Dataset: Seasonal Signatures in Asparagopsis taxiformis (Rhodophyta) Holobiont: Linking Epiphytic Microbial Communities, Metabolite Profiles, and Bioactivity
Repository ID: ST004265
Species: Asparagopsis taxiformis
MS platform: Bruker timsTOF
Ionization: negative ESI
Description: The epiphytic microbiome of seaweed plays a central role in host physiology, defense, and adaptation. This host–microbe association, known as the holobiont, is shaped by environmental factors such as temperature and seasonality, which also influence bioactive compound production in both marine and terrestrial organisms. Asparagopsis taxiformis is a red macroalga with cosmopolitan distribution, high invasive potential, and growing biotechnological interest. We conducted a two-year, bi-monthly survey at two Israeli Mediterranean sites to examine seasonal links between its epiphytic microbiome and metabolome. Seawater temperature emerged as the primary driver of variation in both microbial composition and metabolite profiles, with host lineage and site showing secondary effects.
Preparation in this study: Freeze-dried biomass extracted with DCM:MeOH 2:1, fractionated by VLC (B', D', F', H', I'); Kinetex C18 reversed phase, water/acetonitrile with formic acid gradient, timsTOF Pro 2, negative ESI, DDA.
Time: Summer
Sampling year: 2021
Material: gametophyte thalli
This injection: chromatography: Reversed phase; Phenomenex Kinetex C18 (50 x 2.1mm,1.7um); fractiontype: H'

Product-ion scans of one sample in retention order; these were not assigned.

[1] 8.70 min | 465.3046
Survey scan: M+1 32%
126.9024 (4) / 389.2538 (11) / 407.2640 (33) / 430.0594 (2) /
465.3048 (100)

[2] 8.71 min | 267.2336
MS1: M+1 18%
267.2351 (100)

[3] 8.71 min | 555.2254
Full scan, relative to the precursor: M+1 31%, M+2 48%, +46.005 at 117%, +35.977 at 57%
227.2029 (100)

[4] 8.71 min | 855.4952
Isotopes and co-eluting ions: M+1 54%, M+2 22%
126.9062 (28) / 255.2361 (47) / 317.2120 (33) / 491.3234 (19) /
855.4995 (100)

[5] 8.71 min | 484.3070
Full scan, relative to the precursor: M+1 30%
312.2856 (42) / 312.2945 (100) / 313.2920 (41)

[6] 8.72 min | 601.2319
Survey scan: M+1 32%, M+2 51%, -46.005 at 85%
124.9241 (100) / 126.9062 (33) / 126.9234 (65) / 271.2280 (57) /
304.8497 (12)

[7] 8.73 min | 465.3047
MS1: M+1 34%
143.0735 (2) / 389.2510 (7) / 394.3005 (2) / 407.2649 (21) /
465.3036 (100)

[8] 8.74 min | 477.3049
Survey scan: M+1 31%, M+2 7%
477.2524 (2) / 477.3049 (100) / 477.3610 (36)

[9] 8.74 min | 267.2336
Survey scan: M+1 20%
208.4370 (8) / 267.2330 (100)

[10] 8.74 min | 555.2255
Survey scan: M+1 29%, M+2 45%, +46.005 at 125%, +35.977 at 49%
227.2015 (100)

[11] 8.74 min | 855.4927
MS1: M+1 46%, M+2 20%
126.9037 (22) / 134.8925 (17) / 301.2249 (13) / 491.3267 (16) /
853.4805 (27) / 855.4947 (100)

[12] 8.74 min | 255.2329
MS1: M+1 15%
255.2351 (100)

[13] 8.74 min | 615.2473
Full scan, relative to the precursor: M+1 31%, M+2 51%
138.9398 (100)

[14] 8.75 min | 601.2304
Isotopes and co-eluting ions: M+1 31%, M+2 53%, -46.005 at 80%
124.9248 (67) / 126.9052 (29) / 126.9229 (100) / 268.2379 (15) /
271.2299 (24) / 272.2287 (11)

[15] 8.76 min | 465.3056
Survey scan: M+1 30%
112.9853 (5) / 389.2551 (19) / 405.2892 (7) / 406.2972 (4) /
407.2640 (44) / 465.3050 (100)

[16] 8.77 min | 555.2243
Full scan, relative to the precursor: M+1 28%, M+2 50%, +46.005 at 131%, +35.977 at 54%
126.9053 (100) / 227.2039 (80)

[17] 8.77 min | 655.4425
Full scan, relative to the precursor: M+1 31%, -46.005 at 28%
179.0586 (52) / 655.4480 (100)

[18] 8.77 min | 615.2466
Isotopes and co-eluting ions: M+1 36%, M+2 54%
126.9058 (100) / 138.9406 (49) / 140.9377 (85) / 255.2397 (56)

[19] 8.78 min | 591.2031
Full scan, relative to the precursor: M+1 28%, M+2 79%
126.9074 (100)

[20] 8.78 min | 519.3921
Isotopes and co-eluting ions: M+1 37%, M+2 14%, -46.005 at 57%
473.3864 (100)

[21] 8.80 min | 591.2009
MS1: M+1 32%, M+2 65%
591.4291 (100)

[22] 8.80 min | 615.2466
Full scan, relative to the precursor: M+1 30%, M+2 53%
126.9060 (36) / 140.9375 (100)

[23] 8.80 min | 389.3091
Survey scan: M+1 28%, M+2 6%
227.1999 (100)

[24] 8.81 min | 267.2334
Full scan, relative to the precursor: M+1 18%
267.0232 (11) / 267.2333 (100)

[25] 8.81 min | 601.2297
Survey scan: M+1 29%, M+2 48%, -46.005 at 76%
124.9243 (100) / 126.9042 (14) / 126.9223 (74) / 216.9643 (9) /
267.2350 (16) / 271.2263 (39)

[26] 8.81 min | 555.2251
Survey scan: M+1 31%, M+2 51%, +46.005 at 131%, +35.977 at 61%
126.9055 (100) / 227.2024 (66) / 297.2443 (98)

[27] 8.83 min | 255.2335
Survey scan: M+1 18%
255.2340 (100)

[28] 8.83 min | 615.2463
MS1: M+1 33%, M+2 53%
126.9052 (56) / 138.9402 (100) / 248.0596 (91) / 259.1029 (48) /
531.3677 (53) / 601.4200 (57)

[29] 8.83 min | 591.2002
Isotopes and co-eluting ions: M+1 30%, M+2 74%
126.9051 (100)

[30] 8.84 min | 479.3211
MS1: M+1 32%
477.3019 (2) / 477.3617 (3) / 479.3203 (100)
